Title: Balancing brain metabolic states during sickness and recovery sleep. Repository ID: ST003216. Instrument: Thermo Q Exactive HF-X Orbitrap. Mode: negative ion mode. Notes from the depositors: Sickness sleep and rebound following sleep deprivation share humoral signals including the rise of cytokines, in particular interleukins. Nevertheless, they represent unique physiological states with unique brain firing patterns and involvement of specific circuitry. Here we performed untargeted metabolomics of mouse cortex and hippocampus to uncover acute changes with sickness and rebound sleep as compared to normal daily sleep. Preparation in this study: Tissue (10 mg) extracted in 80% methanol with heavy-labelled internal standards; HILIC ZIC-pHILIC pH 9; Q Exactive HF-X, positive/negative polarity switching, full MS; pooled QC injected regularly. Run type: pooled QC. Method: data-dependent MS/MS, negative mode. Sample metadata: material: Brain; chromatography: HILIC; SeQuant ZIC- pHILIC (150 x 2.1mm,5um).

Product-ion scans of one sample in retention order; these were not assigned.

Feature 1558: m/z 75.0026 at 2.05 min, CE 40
53.964 38
59.967 100

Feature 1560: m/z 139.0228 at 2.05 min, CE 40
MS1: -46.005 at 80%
78.959 29
80.918 4
94.990 11
96.960 4
109.025 46
115.921 44
126.142 3
139.024 100

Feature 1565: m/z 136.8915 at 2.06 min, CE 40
93.034 4
99.926 3
136.892 100

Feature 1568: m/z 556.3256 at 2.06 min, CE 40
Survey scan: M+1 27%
78.959 100
91.928 52
152.995 75
198.865 76
255.232 82
415.994 75

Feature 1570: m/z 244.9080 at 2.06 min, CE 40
233.806 4
244.908 100

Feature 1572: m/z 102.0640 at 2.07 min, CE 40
58.037 9
69.049 10
73.029 71
102.064 100

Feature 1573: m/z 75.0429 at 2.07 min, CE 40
66.164 98
73.380 100

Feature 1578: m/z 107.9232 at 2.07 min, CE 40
99.926 100
100.926 9
107.923 4

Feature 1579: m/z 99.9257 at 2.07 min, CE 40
58.030 4
69.881 1
99.926 100

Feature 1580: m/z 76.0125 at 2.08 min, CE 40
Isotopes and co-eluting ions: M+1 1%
53.979 5
61.335 6
64.467 5
76.012 100

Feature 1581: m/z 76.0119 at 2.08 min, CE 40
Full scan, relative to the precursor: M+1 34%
52.584 11
62.927 9
64.967 10
76.012 100

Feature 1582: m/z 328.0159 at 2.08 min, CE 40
99.926 3
116.928 100
